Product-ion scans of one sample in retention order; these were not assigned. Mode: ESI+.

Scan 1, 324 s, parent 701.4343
* 171.072 7
* 211.131 11
* 239.170 7
* 315.107 83
* 316.112 8
* 333.116 11
* 385.225 10
* 409.290 100
* 410.293 15
* 503.253 14
* 504.247 8
* 531.289 9
* 555.349 15
* 556.357 10

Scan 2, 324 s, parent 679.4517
* 135.120 21
* 153.056 20
* 153.130 78
* 163.150 77
* 171.067 18
* 171.138 100
* 172.144 13
* 181.161 100
* 182.167 16
* 199.172 93
* 200.175 13
* 239.096 18
* 275.117 25
* 293.126 18

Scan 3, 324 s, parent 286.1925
* 146.060 22
* 147.069 21
* 162.063 10
* 175.065 100
* 176.064 25
* 178.076 9
* 186.055 46
* 187.062 29
* 189.085 13
* 201.085 20
* 202.089 15
* 216.106 14
* 230.138 10
* 284.337 21

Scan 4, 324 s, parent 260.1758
* 133.056 13
* 146.065 34
* 147.073 13
* 175.063 100
* 176.081 9
* 188.074 37
* 197.047 17
* 202.098 9
* 258.147 11

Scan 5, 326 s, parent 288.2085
* 132.080 9
* 146.060 15
* 147.071 14
* 174.051 16
* 175.064 100
* 176.071 24
* 186.055 85
* 187.055 10
* 188.070 29
* 189.080 5
* 200.074 6
* 201.071 8
* 202.088 10
* 286.181 85

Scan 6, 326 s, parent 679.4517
* 111.119 9
* 121.105 10
* 135.120 29
* 153.131 61
* 163.149 47
* 164.150 9
* 171.139 59
* 181.161 100
* 189.145 8
* 199.171 63
* 201.084 8
* 239.093 17
* 257.109 9
* 275.109 12

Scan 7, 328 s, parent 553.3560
* 112.995 7
* 159.001 7
* 161.021 9
* 187.057 15
* 211.131 53
* 212.132 15
* 229.142 8
* 263.045 8
* 268.169 9
* 357.193 74
* 407.277 100
* 408.282 14
* 409.290 10
* 472.219 7

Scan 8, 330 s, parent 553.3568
* 159.002 9
* 169.047 15
* 171.136 8
* 211.130 100
* 212.138 8
* 237.142 11
* 257.108 9
* 326.160 7
* 357.191 79
* 383.204 11
* 407.275 40
* 408.288 15
* 409.283 19
* 509.096 9

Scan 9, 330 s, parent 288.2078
* 146.063 43
* 147.068 30
* 158.068 11
* 159.066 12
* 162.062 13
* 174.058 13
* 175.064 92
* 186.058 95
* 187.061 17
* 188.070 82
* 200.072 18
* 201.075 15
* 202.089 12
* 286.184 100

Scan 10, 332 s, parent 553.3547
* 169.050 24
* 186.022 13
* 187.065 14
* 204.024 11
* 211.131 100
* 212.140 14
* 221.992 13
* 225.099 11
* 237.143 17
* 357.187 95
* 407.274 51
* 408.274 30
* 409.292 39
* 410.237 11

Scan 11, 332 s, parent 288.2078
* 132.043 7
* 146.062 14
* 147.068 16
* 159.073 21
* 174.055 12
* 175.066 61
* 176.068 17
* 186.057 90
* 188.070 52
* 198.140 11
* 200.081 10
* 201.105 7
* 235.174 7
* 286.183 100

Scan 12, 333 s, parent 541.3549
* 83.088 29
* 187.058 23
* 211.132 70
* 229.056 29
* 286.155 23
* 312.088 26
* 340.318 29
* 357.195 95
* 366.693 24
* 371.204 51
* 395.281 100
* 396.280 31
* 415.280 22
* 423.215 24

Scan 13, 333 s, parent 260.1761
* 101.952 16
* 146.062 18
* 147.071 17
* 148.058 13
* 159.075 31
* 175.063 100
* 176.071 25
* 186.057 12
* 188.071 17
* 200.074 15
* 214.124 14
* 258.152 11

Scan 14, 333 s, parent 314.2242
* 146.065 17
* 156.019 12
* 159.067 15
* 168.090 13
* 172.071 15
* 174.050 24
* 175.065 100
* 176.071 18
* 183.069 15
* 186.057 49
* 187.058 17
* 189.077 14
* 200.074 22
* 285.078 13

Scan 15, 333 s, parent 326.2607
* 147.028 60
* 159.079 97
* 167.999 53
* 168.090 86
* 172.077 49
* 175.065 56
* 184.077 100
* 185.087 51
* 190.036 98
* 198.086 75
* 203.051 53
* 211.094 49
* 214.124 53
* 242.235 67

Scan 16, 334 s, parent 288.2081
* 146.061 13
* 162.055 8
* 174.056 15
* 175.063 45
* 176.071 17
* 186.057 68
* 187.065 17
* 188.077 25
* 189.078 10
* 200.070 11
* 201.077 13
* 202.091 9
* 268.160 12
* 286.183 100

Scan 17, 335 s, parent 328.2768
* 85.028 11
* 151.051 13
* 151.113 11
* 159.069 40
* 160.073 16
* 173.083 16
* 184.077 35
* 185.087 21
* 199.110 10
* 229.075 12
* 235.095 11
* 269.111 11
* 293.097 10
* 326.252 100

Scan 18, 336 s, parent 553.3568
* 153.126 7
* 187.060 22
* 211.131 100
* 212.132 7
* 221.118 7
* 239.163 8
* 270.188 8
* 287.179 10
* 357.188 79
* 358.202 14
* 385.219 8
* 407.274 74
* 408.279 26
* 409.292 52

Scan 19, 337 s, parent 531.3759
* 95.084 14
* 112.082 7
* 135.118 29
* 137.135 21
* 151.113 7
* 153.129 100
* 154.130 20
* 161.134 23
* 163.148 21
* 165.160 7
* 171.139 22
* 179.140 47
* 181.158 39
* 199.170 13

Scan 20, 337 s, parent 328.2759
* 98.987 8
* 159.069 27
* 160.072 7
* 168.081 12
* 172.075 37
* 184.081 20
* 185.080 7
* 186.093 31
* 202.106 7
* 209.079 7
* 221.041 8
* 245.119 10
* 273.129 8
* 326.245 100

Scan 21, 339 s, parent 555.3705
* 169.049 14
* 187.054 24
* 211.134 30
* 239.164 37
* 240.168 13
* 357.188 54
* 358.192 14
* 383.210 19
* 385.213 49
* 386.216 16
* 407.282 43
* 409.293 100
* 410.292 30
* 553.338 31

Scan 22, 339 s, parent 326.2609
* 159.069 93
* 167.074 24
* 168.080 85
* 172.051 23
* 174.091 28
* 178.032 32
* 184.075 91
* 185.087 100
* 186.096 51
* 191.029 27
* 203.095 29
* 225.117 27
* 245.109 26
* 256.175 23

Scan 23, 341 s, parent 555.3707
* 169.049 23
* 187.052 7
* 207.021 8
* 211.131 24
* 212.132 10
* 239.161 62
* 287.136 8
* 357.195 74
* 358.180 11
* 385.219 28
* 407.285 12
* 409.291 100
* 410.286 10
* 553.352 10

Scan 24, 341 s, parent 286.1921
* 148.065 7
* 168.081 9
* 175.062 100
* 185.153 8
* 186.055 94
* 187.061 11
* 188.068 45
* 200.071 18
* 201.075 9
* 202.098 14
* 215.095 9
* 240.200 7
* 258.192 8
* 284.324 15

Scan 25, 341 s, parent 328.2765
* 110.979 15
* 123.118 14
* 159.069 93
* 167.083 14
* 172.075 25
* 184.078 36
* 185.087 31
* 186.091 26
* 193.041 13
* 203.079 14
* 245.110 21
* 270.199 14
* 273.141 30
* 326.248 100

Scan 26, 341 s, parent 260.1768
* 87.032 15
* 130.066 10
* 171.111 9
* 175.067 100
* 176.069 13
* 186.065 9
* 187.066 11
* 188.073 15
* 198.095 9
* 214.096 11
* 245.169 10
* 258.162 9

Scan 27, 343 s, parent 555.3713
* 169.043 12
* 187.061 11
* 211.134 58
* 212.136 13
* 239.166 23
* 357.193 70
* 358.190 10
* 385.220 24
* 386.219 16
* 407.278 10
* 409.169 9
* 409.294 100
* 410.286 12
* 411.307 9

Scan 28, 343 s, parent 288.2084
* 146.061 11
* 158.057 14
* 174.058 8
* 175.064 55
* 176.070 10
* 177.092 7
* 186.055 48
* 187.049 10
* 188.076 45
* 189.079 12
* 200.076 12
* 202.085 13
* 214.086 12
* 286.182 100

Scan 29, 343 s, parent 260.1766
* 146.061 12
* 147.067 22
* 172.079 9
* 174.058 9
* 175.064 100
* 175.128 15
* 176.065 14
* 177.065 12
* 186.056 12
* 187.057 13
* 188.074 12
* 202.098 9
* 245.169 11
* 258.141 11

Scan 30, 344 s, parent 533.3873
* 83.088 9
* 97.068 16
* 107.085 9
* 111.111 6
* 125.105 11
* 135.116 56
* 136.124 7
* 153.129 100
* 163.150 83
* 171.138 52
* 181.158 88
* 182.161 10
* 199.169 51
* 531.391 8

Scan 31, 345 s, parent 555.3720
* 169.048 14
* 211.130 76
* 212.136 19
* 239.163 32
* 270.168 8
* 288.196 9
* 290.201 8
* 357.190 60
* 358.189 19
* 385.221 27
* 386.235 8
* 409.293 100
* 410.300 26
* 552.624 9

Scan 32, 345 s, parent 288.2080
* 130.073 5
* 132.076 7
* 146.064 8
* 147.064 14
* 175.065 62
* 176.069 11
* 184.079 5
* 186.057 24
* 188.072 24
* 189.078 6
* 192.068 7
* 202.087 18
* 214.091 6
* 286.183 100

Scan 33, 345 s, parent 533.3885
* 71.051 7
* 97.075 10
* 111.114 13
* 125.099 10
* 135.122 28
* 153.129 58
* 154.129 10
* 163.149 60
* 164.154 9
* 171.137 39
* 172.146 13
* 181.160 100
* 182.160 9
* 199.170 37

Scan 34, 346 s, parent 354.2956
* 103.055 27
* 160.073 35
* 168.073 28
* 172.075 100
* 173.075 23
* 175.153 24
* 186.094 49
* 198.086 22
* 199.020 21
* 228.144 22
* 242.155 41
* 281.323 23
* 324.332 22
* 352.265 50

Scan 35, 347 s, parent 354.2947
* 159.071 41
* 160.073 16
* 171.145 32
* 172.077 100
* 174.084 27
* 184.071 44
* 185.084 20
* 198.104 36
* 214.096 20
* 239.179 16
* 271.196 35
* 300.056 23
* 324.333 20
* 352.267 43

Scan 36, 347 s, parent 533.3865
* 93.073 7
* 97.095 9
* 107.088 8
* 125.099 10
* 135.118 29
* 136.125 10
* 153.129 90
* 154.131 15
* 163.149 65
* 171.141 45
* 181.160 100
* 182.167 11
* 199.169 55
* 200.171 7

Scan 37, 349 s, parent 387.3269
* 81.073 18
* 83.087 28
* 85.069 13
* 95.087 19
* 97.069 16
* 111.090 22
* 115.112 20
* 135.120 15
* 136.117 12
* 153.129 46
* 163.150 100
* 171.142 20
* 181.157 45
* 325.339 16

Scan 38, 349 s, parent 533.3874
* 95.088 8
* 97.068 14
* 107.088 8
* 121.102 8
* 125.098 11
* 135.118 37
* 153.130 69
* 154.132 10
* 163.150 80
* 164.153 7
* 171.140 42
* 181.160 100
* 182.162 16
* 199.171 32

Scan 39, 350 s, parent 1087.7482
* 163.152 2
* 211.132 3
* 239.169 1
* 357.191 6
* 385.219 1
* 409.292 6
* 410.292 2
* 411.289 2
* 427.302 1
* 479.800 1
* 555.352 100
* 556.357 30
* 557.354 11
* 578.637 1

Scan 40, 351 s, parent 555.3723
* 211.131 60
* 229.142 15
* 239.162 40
* 283.261 16
* 286.186 26
* 357.188 100
* 358.195 30
* 359.169 13
* 385.219 37
* 386.211 12
* 409.297 60
* 410.290 31
* 536.546 13
* 553.435 11

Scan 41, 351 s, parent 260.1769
* 147.063 20
* 163.070 33
* 175.063 100
* 176.069 28
* 188.071 64
* 197.136 41
* 201.084 26
* 213.024 24

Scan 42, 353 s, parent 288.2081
* 117.063 7
* 146.061 23
* 147.072 18
* 174.055 10
* 175.066 79
* 176.070 28
* 184.079 13
* 186.058 89
* 187.060 15
* 188.069 28
* 189.074 21
* 200.064 8
* 230.099 8
* 286.181 100

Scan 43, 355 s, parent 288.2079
* 146.068 12
* 147.068 14
* 148.073 12
* 175.063 50
* 183.069 6
* 184.070 6
* 186.055 69
* 187.061 6
* 188.073 36
* 199.065 7
* 201.084 8
* 216.101 7
* 230.128 7
* 286.185 100

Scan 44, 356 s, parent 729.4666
* 169.049 21
* 311.175 17
* 315.108 100
* 316.106 23
* 334.127 21
* 437.327 66
* 438.318 25
* 481.741 12
* 513.242 12
* 516.105 15
* 531.286 19
* 583.377 17
* 584.466 18
* 607.569 15

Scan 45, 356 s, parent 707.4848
* 81.073 18
* 149.130 15
* 153.129 22
* 157.119 24
* 163.150 74
* 171.138 29
* 181.160 78
* 191.184 17
* 199.170 100
* 209.190 21
* 227.197 22
* 239.097 46
* 240.096 20
* 293.134 14

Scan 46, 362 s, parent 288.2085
* 146.061 22
* 159.066 8
* 174.032 9
* 175.064 59
* 176.066 12
* 186.057 83
* 187.054 17
* 188.070 45
* 189.076 9
* 202.086 19
* 203.087 8
* 238.056 9
* 279.178 10
* 286.179 100

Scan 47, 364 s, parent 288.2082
* 145.063 8
* 146.064 24
* 147.070 7
* 159.079 9
* 174.055 22
* 175.063 59
* 176.067 20
* 177.073 9
* 186.057 100
* 187.062 14
* 188.076 19
* 189.080 15
* 190.058 8
* 286.183 91

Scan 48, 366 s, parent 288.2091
* 117.076 8
* 147.073 17
* 158.063 9
* 162.046 8
* 174.056 8
* 175.063 80
* 184.082 8
* 186.057 100
* 187.061 16
* 188.070 42
* 189.085 8
* 200.071 17
* 215.085 10
* 286.183 76

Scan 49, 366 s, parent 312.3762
* 128.053 32
* 146.056 52
* 158.063 40
* 159.116 39
* 170.103 30
* 175.066 21
* 186.056 100
* 188.070 26
* 198.876 29
* 202.089 32
* 270.188 57
* 296.335 96
* 310.265 34

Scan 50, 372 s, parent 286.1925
* 104.040 15
* 128.046 17
* 144.083 16
* 147.066 30
* 159.066 14
* 174.055 21
* 175.063 100
* 184.079 13
* 186.055 96
* 187.057 39
* 188.075 35
* 200.073 40
* 202.079 13
* 214.114 12

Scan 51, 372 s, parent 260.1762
* 146.059 58
* 147.059 53
* 149.130 37
* 159.074 45
* 175.071 87
* 187.070 23
* 188.072 100
* 202.071 52
* 229.036 60

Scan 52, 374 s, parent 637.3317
* 147.118 10
* 163.013 8
* 189.164 9
* 239.045 9
* 260.991 10
* 337.026 68
* 338.031 11
* 393.088 74
* 394.089 9
* 525.176 39
* 526.186 9
* 581.245 100
* 582.244 32
* 583.241 8

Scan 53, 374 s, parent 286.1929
* 114.962 11
* 146.062 28
* 147.066 20
* 159.070 20
* 160.073 10
* 174.071 12
* 175.068 20
* 186.059 100
* 188.070 46
* 199.056 11
* 200.073 16
* 201.075 12
* 202.087 29
* 227.198 14

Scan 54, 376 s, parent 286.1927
* 69.077 13
* 119.071 13
* 158.063 18
* 159.074 13
* 175.063 98
* 176.077 14
* 186.058 100
* 187.064 16
* 188.074 37
* 202.084 27
* 214.068 16
* 230.118 19
* 244.167 15
* 273.214 19

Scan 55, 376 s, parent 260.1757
* 147.067 50
* 173.101 20
* 175.064 100
* 176.065 14
* 184.079 37
* 186.056 38
* 187.057 21
* 188.079 16
* 201.084 29
* 258.147 17

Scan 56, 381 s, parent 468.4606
* 102.093 16
* 213.164 8
* 294.134 10
* 311.300 16
* 312.299 14
* 315.294 6
* 328.320 17
* 329.316 9
* 368.357 100
* 369.353 19
* 370.363 8
* 412.385 6
* 413.399 7
* 449.346 7

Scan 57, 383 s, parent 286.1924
* 145.064 6
* 146.071 9
* 172.075 9
* 173.085 11
* 174.057 12
* 175.066 100
* 186.053 37
* 187.057 21
* 188.076 21
* 189.086 7
* 200.077 7
* 202.098 6
* 272.215 6
* 273.215 6

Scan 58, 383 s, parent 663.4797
* 139.055 11
* 153.126 14
* 232.960 14
* 302.219 10
* 327.070 18
* 383.140 39
* 439.211 39
* 440.207 18
* 442.361 9
* 495.271 100
* 496.268 31
* 551.329 58
* 552.339 39
* 607.375 26

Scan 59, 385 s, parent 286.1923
* 82.075 12
* 133.056 10
* 142.078 12
* 147.070 27
* 174.058 17
* 175.065 100
* 176.070 11
* 186.055 39
* 187.057 53
* 188.073 50
* 200.079 12
* 202.088 25
* 284.163 11
* 284.299 11

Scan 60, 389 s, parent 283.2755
* 69.072 14
* 79.059 8
* 95.088 9
* 97.068 11
* 101.058 9
* 107.052 10
* 109.106 8
* 120.054 12
* 129.064 8
* 146.060 19
* 183.076 16
* 186.052 16
* 226.097 100
* 227.103 14

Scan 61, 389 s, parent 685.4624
* 168.006 55
* 213.182 50
* 254.243 62
* 312.199 62
* 328.211 57
* 353.267 77
* 354.815 100
* 357.268 47
* 402.160 50
* 497.252 47
* 537.165 82
* 587.933 88
* 641.847 72
* 682.236 62

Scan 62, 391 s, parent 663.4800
* 251.052 9
* 307.014 13
* 333.991 14
* 346.780 10
* 383.135 23
* 439.200 54
* 495.263 100
* 496.276 21
* 497.258 10
* 551.328 55
* 552.326 14
* 607.384 23
* 661.466 10
* 663.476 11

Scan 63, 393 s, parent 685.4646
* 132.982 100
* 133.085 73
* 264.124 59
* 288.195 51
* 308.113 66
* 324.216 56
* 326.262 78
* 354.298 83
* 368.340 56
* 406.248 66
* 497.209 66
* 552.309 59
* 608.384 98
* 669.493 68

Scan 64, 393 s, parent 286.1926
* 132.079 14
* 135.122 13
* 146.063 26
* 159.066 15
* 170.086 19
* 175.062 91
* 176.068 21
* 185.092 13
* 186.057 100
* 186.173 18
* 188.069 50
* 196.081 13
* 212.076 21
* 284.295 21

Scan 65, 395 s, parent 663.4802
* 307.107 13
* 327.073 12
* 328.093 9
* 383.143 24
* 439.207 62
* 440.203 16
* 495.269 89
* 496.267 34
* 497.269 8
* 551.322 100
* 552.334 29
* 607.389 29
* 608.401 23
* 661.493 18

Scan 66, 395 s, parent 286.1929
* 115.057 16
* 116.051 20
* 133.063 19
* 146.056 24
* 159.074 30
* 172.079 18
* 174.058 16
* 175.064 100
* 184.079 15
* 186.056 74
* 188.073 64
* 202.084 38
* 209.089 18
* 216.105 20

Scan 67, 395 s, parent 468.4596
* 109.107 8
* 185.170 8
* 270.230 9
* 294.189 10
* 311.307 44
* 312.292 11
* 326.298 8
* 328.308 10
* 368.353 100
* 369.358 11
* 385.153 8
* 412.401 7
* 453.245 8
* 465.306 10

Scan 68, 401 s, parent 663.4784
* 161.131 3
* 251.048 3
* 327.082 13
* 383.140 13
* 384.145 8
* 439.200 37
* 440.214 8
* 495.266 100
* 496.267 22
* 551.330 42
* 552.334 21
* 553.339 4
* 607.394 19
* 608.393 7

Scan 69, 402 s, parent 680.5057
* 276.152 7
* 309.111 8
* 361.075 8
* 383.143 19
* 439.201 39
* 440.211 10
* 495.269 100
* 496.271 26
* 551.329 53
* 552.327 45
* 607.396 62
* 608.398 30
* 637.273 7
* 663.464 23

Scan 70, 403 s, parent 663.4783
* 251.053 11
* 327.087 13
* 383.140 45
* 384.137 11
* 439.204 87
* 440.200 10
* 495.269 100
* 496.267 64
* 497.279 9
* 551.331 100
* 552.336 37
* 553.328 9
* 607.392 26
* 608.399 23

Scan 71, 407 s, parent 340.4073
* 109.100 57
* 135.115 57
* 160.073 76
* 164.155 55
* 180.072 100
* 245.909 71
* 256.271 64

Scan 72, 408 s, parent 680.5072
* 311.306 10
* 383.126 8
* 439.207 76
* 440.214 20
* 495.271 76
* 496.268 35
* 497.272 14
* 551.329 100
* 552.323 40
* 607.389 82
* 608.409 18
* 663.453 18
* 664.458 10
* 665.457 7

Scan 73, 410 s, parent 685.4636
* 354.312 67
* 385.129 100
* 387.271 50
* 388.991 83
* 439.176 76
* 551.324 45
* 552.327 45
* 553.346 57
* 608.443 45
* 609.378 45
* 683.471 62

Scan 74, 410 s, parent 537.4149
* 250.246 100
* 369.199 62
* 405.210 47
* 534.692 29

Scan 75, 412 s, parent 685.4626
* 81.073 73
* 251.063 59
* 283.262 70
* 327.704 100
* 384.154 78
* 440.219 95
* 497.283 57
* 552.357 59
* 553.331 84
* 608.374 43
* 609.378 68
* 681.817 38

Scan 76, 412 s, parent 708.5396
* 376.324 15
* 376.806 9
* 383.146 25
* 439.204 20
* 440.210 10
* 495.270 100
* 496.273 14
* 496.544 13
* 551.324 75
* 552.325 24
* 607.392 52
* 608.407 13
* 663.456 30
* 664.467 14

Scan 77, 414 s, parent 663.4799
* 307.116 3
* 327.082 9
* 363.171 4
* 383.144 30
* 384.142 6
* 439.206 58
* 440.209 11
* 495.267 100
* 496.271 36
* 497.270 7
* 551.331 73
* 552.335 18
* 607.395 29
* 608.393 14

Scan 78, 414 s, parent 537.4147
* 175.061 94
* 286.187 66
* 302.169 86
* 363.198 80
* 369.216 100
* 488.510 66
* 534.041 74
* 534.347 77
* 535.388 54
* 535.493 77

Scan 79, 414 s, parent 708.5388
* 383.143 27
* 384.151 13
* 439.211 56
* 440.222 24
* 495.269 99
* 496.265 17
* 551.336 100
* 552.333 30
* 553.346 12
* 607.392 91
* 608.397 30
* 609.407 15
* 663.456 54
* 664.467 28

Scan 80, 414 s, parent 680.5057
* 383.146 6
* 384.149 9
* 439.206 37
* 440.204 31
* 441.213 5
* 482.583 5
* 495.270 71
* 496.272 17
* 551.329 100
* 552.338 25
* 607.393 61
* 608.393 28
* 609.394 6
* 663.459 19

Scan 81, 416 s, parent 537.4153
* 157.103 51
* 247.290 71
* 369.199 73
* 487.749 100
* 495.305 63
* 496.280 51
* 514.399 76

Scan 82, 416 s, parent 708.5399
* 439.206 51
* 440.214 15
* 441.209 12
* 495.272 69
* 496.276 9
* 551.332 74
* 552.338 18
* 580.372 12
* 595.782 9
* 607.397 100
* 608.396 31
* 663.454 33
* 664.456 7
* 665.462 9

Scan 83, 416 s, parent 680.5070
* 363.168 10
* 383.141 30
* 384.149 9
* 439.207 46
* 440.212 15
* 495.267 92
* 496.266 25
* 527.682 8
* 551.326 100
* 552.331 15
* 607.393 86
* 608.396 33
* 643.284 8
* 663.451 12

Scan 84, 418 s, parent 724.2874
* 359.050 2
* 415.106 2
* 439.202 3
* 495.269 8
* 551.332 6
* 552.334 4
* 607.392 4
* 667.204 3
* 683.236 19
* 684.242 5
* 685.233 8
* 685.439 100
* 686.441 31
* 703.460 3

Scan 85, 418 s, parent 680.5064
* 363.222 10
* 383.147 27
* 439.202 53
* 440.209 19
* 495.270 100
* 496.272 43
* 551.329 84
* 552.337 17
* 607.392 51
* 608.391 31
* 643.297 31
* 663.451 16
* 664.454 12
* 677.425 10

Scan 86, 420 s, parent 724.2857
* 383.141 3
* 439.194 3
* 495.265 7
* 496.260 2
* 551.331 5
* 607.390 3
* 667.198 3
* 669.200 2
* 683.235 19
* 684.238 4
* 685.234 6
* 685.439 100
* 686.442 30
* 687.445 2

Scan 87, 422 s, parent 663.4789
* 327.081 15
* 383.145 31
* 384.140 9
* 439.204 59
* 440.205 19
* 495.267 100
* 496.269 24
* 497.278 3
* 551.325 65
* 552.336 16
* 553.337 4
* 607.396 26
* 608.398 8
* 609.397 4

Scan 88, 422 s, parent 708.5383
* 363.167 12
* 383.143 22
* 439.203 66
* 440.210 33
* 495.263 100
* 496.263 39
* 497.266 11
* 551.332 69
* 552.333 40
* 607.390 81
* 608.394 37
* 663.464 37
* 664.459 20
* 667.141 15

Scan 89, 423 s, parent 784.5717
* 122.099 100
* 123.092 17
* 124.092 9
* 219.209 8
* 269.017 6
* 274.185 6
* 485.738 5
* 495.254 6
* 551.333 10
* 552.328 7
* 568.457 8
* 607.392 12
* 608.383 10
* 782.520 7

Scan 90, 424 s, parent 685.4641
* 297.268 41
* 311.344 31
* 330.363 47
* 364.206 46
* 373.916 30
* 383.204 34
* 439.202 27
* 440.207 43
* 495.264 31
* 496.277 49
* 497.263 100
* 553.342 30
* 608.393 33
* 636.965 32

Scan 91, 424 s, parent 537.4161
* 252.164 72
* 288.185 60
* 292.235 70
* 313.293 46
* 369.201 100
* 381.347 58
* 433.225 51
* 472.358 67
* 517.757 67
* 535.401 46

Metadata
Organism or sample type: Pseudomonas aeruginosa
Instrument: microTOF LC
Extract: ethyl acetate/methanol
Genotype: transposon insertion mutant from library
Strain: PA14
Dataset: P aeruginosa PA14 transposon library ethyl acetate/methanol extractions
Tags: proteomics
Repository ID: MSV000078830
